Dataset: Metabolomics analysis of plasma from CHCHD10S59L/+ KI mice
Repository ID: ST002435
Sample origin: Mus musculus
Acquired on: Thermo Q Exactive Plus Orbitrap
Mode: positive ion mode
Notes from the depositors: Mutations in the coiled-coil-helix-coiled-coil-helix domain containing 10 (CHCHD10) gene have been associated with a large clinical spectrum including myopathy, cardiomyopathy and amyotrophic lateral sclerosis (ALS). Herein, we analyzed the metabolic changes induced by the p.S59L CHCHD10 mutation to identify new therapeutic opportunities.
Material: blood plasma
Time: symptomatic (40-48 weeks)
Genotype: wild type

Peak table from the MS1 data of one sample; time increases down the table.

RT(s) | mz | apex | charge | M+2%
145 | 389.227 | 3.6e5 | - | -
145 | 138.011 | 2.9e5 | - | -
145 | 298.148 | 2.8e5 | - | -
145 | 168.039 | 7.1e5 | - | -
145 | 138.995 | 5.6e5 | - | -
145 | 314.197 | 5.1e5 | 1 | 74
145 | 312.167 | 3.7e5 | - | -
145 | 120.081 | 2.7e5 | - | -
145 | 217.061 | 1.4e6 | 1 | -
145 | 166.073 | 1.1e6 | - | -
145 | 244.080 | 8.0e5 | - | -
145 | 191.044 | 7.2e5 | - | -
145 | 128.062 | 5.5e5 | - | -
145 | 257.114 | 5.3e5 | - | -
145 | 144.983 | 4.3e5 | - | -
145 | 283.112 | 4.0e5 | - | -
145 | 140.992 | 2.7e5 | - | -
146 | 204.057 | 9.0e5 | - | -
146 | 141.010 | 7.1e5 | - | -
146 | 153.070 | 4.1e5 | - | -
146 | 418.225 | 3.6e5 | - | -
146 | 205.062 | 2.7e5 | - | -
146 | 166.014 | 2.7e5 | - | -
146 | 162.055 | 6.5e5 | - | -
146 | 67.055 | 3.6e5 | - | -
146 | 160.061 | 2.7e5 | - | -
146 | 383.117 | 2.6e5 | - | -
146 | 235.072 | 9.5e5 | 1 | -
146 | 165.047 | 8.6e5 | - | -
146 | 151.031 | 8.0e5 | - | -
146 | 209.065 | 8.0e5 | - | -
146 | 210.062 | 2.9e5 | - | -
146 | 275.994 | 4.4e5 | - | -
147 | 208.071 | 1.4e6 | - | -
147 | 182.063 | 7.9e5 | - | -
147 | 138.092 | 4.4e5 | - | -
147 | 211.061 | 2.7e5 | - | -
147 | 248.084 | 2.7e5 | - | -
147 | 166.042 | 1.9e6 | 1 | -
147 | 167.008 | 5.8e5 | - | -
147 | 233.983 | 4.3e5 | - | -
147 | 344.194 | 3.6e5 | - | -
147 | 216.033 | 3.1e5 | - | -
147 | 331.133 | 2.6e5 | - | -
148 | 144.066 | 2.1e6 | - | -
148 | 151.116 | 7.7e5 | - | -
148 | 410.052 | 4.6e5 | 1 | -
148 | 226.046 | 3.9e5 | - | -
148 | 230.248 | 3.7e5 | - | -
148 | 471.269 | 3.0e5 | - | -
148 | 165.028 | 8.3e5 | - | -
148 | 279.092 | 7.7e5 | - | -
148 | 154.078 | 3.4e5 | - | -
148 | 116.062 | 3.1e5 | - | -
148 | 163.060 | 5.3e5 | - | -
148 | 190.050 | 3.5e5 | - | -
148 | 143.008 | 2.8e5 | - | -
148 | 143.086 | 3.5e5 | - | -
149 | 61.041 | 2.0e6 | - | -
149 | 480.279 | 1.3e6 | - | -
149 | 498.290 | 3.1e5 | - | -
149 | 365.107 | 6.4e5 | - | -
149 | 166.087 | 5.8e5 | - | -
149 | 138.995 | 5.4e5 | - | -
149 | 181.036 | 4.2e5 | - | -
149 | 528.345 | 3.2e5 | - | -
149 | 516.300 | 9.5e5 | 1 | -
149 | 423.432 | 5.5e5 | - | -
149 | 224.174 | 5.0e5 | - | -
149 | 383.146 | 3.4e5 | - | -
149 | 462.269 | 3.0e5 | - | -
149 | 271.130 | 3.0e5 | - | -
149 | 289.140 | 3.0e5 | - | -
150 | 85.029 | 1.5e6 | - | -
150 | 97.029 | 7.0e5 | - | -
150 | 533.327 | 4.5e5 | - | -
150 | 223.989 | 3.6e5 | - | -
150 | 109.029 | 2.7e5 | - | -
150 | 414.047 | 2.6e5 | - | -
150 | 162.076 | 2.2e6 | - | -
150 | 145.050 | 1.3e6 | - | -
150 | 294.004 | 7.3e5 | - | -
150 | 127.039 | 6.8e5 | - | -
150 | 192.033 | 4.2e5 | - | -
150 | 481.283 | 3.9e5 | - | -
150 | 182.029 | 3.6e5 | - | -
150 | 428.277 | 3.2e5 | - | -
151 | 149.024 | 4.7e5 | - | -
151 | 61.041 | 1.8e6 | - | -
151 | 271.166 | 9.2e5 | 1 | -
151 | 126.022 | 9.0e5 | - | -
151 | 420.235 | 8.1e5 | 1 | -
151 | 449.150 | 5.6e5 | - | -
151 | 272.150 | 4.2e5 | - | -
151 | 303.156 | 3.7e5 | - | -
151 | 360.151 | 3.5e5 | - | -
151 | 142.050 | 3.2e5 | - | -
151 | 220.082 | 3.2e5 | - | -
152 | 291.244 | 7.8e5 | - | -
152 | 512.254 | 4.5e5 | - | -
